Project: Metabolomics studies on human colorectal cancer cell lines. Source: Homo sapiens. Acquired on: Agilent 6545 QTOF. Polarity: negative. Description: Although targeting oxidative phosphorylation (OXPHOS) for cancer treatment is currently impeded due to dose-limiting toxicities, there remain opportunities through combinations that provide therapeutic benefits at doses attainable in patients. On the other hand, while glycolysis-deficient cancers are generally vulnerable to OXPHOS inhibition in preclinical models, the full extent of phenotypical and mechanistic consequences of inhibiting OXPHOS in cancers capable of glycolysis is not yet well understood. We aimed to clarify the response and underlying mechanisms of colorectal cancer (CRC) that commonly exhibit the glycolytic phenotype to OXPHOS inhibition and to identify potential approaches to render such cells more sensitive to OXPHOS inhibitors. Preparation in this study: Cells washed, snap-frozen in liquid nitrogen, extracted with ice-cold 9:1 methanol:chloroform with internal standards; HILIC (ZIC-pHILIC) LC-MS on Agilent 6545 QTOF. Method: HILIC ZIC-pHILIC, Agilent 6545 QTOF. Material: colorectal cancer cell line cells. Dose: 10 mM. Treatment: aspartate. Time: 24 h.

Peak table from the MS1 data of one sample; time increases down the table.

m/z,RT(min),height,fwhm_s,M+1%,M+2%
265.057,12.96,3.0e3,24,-,-
113.074,12.98,7.3e3,31,-,-
374.115,12.98,6.3e3,17,-,-
281.027,12.98,2.6e3,9,-,-
173.074,13.00,3.2e3,14,-,-
377.047,13.01,5.2e3,24,-,-
225.064,13.02,1.0e4,24,17,-
293.114,13.02,5.8e3,23,27,-
429.178,13.02,2.6e3,20,-,-
429.154,13.04,4.9e3,17,35,-
225.082,13.04,4.7e3,26,-,-
480.970,13.04,2.8e3,73,-,-
373.087,13.05,4.2e3,11,-,-
241.037,13.05,2.5e3,26,-,-
152.031,13.05,2.5e3,3,-,-
120.053,13.06,5.5e3,31,-,-
562.898,13.08,6.7e3,11,-,-
377.070,13.09,2.8e3,26,-,-
373.104,13.09,2.5e3,37,-,-
331.026,13.10,3.4e3,19,-,-
187.114,13.10,2.4e3,20,-,-
494.992,13.11,4.0e3,18,-,-
187.097,13.11,3.9e3,21,-,-
189.037,13.15,3.3e3,5,-,-
113.035,13.18,5.2e3,19,-,-
394.998,13.18,4.5e3,16,-,-
295.002,13.21,2.7e3,18,-,-
330.984,13.22,6.2e3,15,-,-
152.030,13.22,5.7e3,22,-,-
231.105,13.23,4.0e3,16,-,-
152.044,13.23,3.2e3,11,-,-
784.149,13.24,4.2e3,18,-,-
96.990,13.24,3.2e3,18,-,-
325.204,13.24,2.9e3,52,59,-
283.097,13.25,4.4e3,28,-,-
235.025,13.27,2.5e3,44,-,-
344.040,13.27,2.5e3,54,-,-
231.087,13.28,7.8e3,20,15,-
416.111,13.28,4.4e3,5,-,-
171.013,13.28,3.9e3,82,-,-
231.004,13.31,4.7e3,40,-,-
411.089,13.31,2.6e3,80,-,-
435.105,13.32,5.5e3,18,-,-
108.020,13.32,4.6e3,24,-,-
245.004,13.32,3.0e3,120,-,-
192.033,13.32,2.7e3,26,-,-
283.078,13.33,8.9e3,24,15,-
132.923,13.34,5.6e3,130,-,-
170.997,13.35,6.5e3,84,-,-
418.098,13.35,5.4e3,12,-,-
258.940,13.36,3.8e3,17,-,-
228.931,13.37,3.4e3,75,-,-
219.098,13.37,3.1e3,31,-,-
201.076,13.39,2.6e3,24,-,-
247.453,13.39,2.5e3,5,-,-
169.098,13.40,3.4e3,37,-,-
394.998,13.41,5.0e3,21,-,-
444.995,13.41,4.0e3,54,-,-
81.046,13.42,3.2e3,27,-,-
135.045,13.45,5.5e3,22,-,-
562.900,13.48,8.5e3,6,-,-
99.045,13.51,4.6e3,31,-,-
416.112,13.53,4.1e3,8,-,-
179.051,13.54,1.1e4,24,-,-
311.189,13.55,2.8e3,60,-,-
135.059,13.57,3.0e3,23,-,-
188.955,13.58,3.0e3,93,-,-
115.934,13.58,3.0e3,78,-,-
138.942,13.59,2.9e3,93,-,-
122.968,13.60,6.6e3,156,-,-
320.894,13.60,2.7e3,78,-,-
244.906,13.61,2.7e3,74,-,-
143.035,13.62,8.8e3,34,-,-
330.979,13.62,6.0e3,422,-,-
143.049,13.62,4.1e3,34,-,-
96.989,13.62,3.3e3,5,-,-
189.046,13.62,2.5e3,10,-,-
235.971,13.63,3.7e3,80,-,-
243.062,13.63,3.6e3,19,-,-
331.001,13.63,3.0e3,16,-,-
435.105,13.66,4.1e3,10,-,-
156.949,13.69,2.5e3,16,-,-
188.939,13.70,5.6e3,93,-,-
430.973,13.71,3.5e3,171,-,-
326.050,13.72,3.0e3,18,-,-
174.972,13.73,3.3e3,11,-,-
146.082,13.73,3.1e3,23,-,-
325.205,13.73,2.5e3,63,-,-
235.953,13.75,7.5e3,99,-,-
120.053,13.76,5.0e3,22,-,-
258.938,13.76,3.2e3,5,-,-
233.038,13.77,3.2e3,35,-,-
313.930,13.79,9.3e3,65,-,-
561.876,13.79,3.4e3,111,-,-
174.957,13.80,5.8e3,76,-,-
313.951,13.80,4.5e3,50,-,-
173.082,13.80,4.4e3,10,-,-
336.898,13.80,3.5e3,68,-,-
247.455,13.81,2.5e3,10,-,-
292.891,13.83,3.5e3,39,-,-
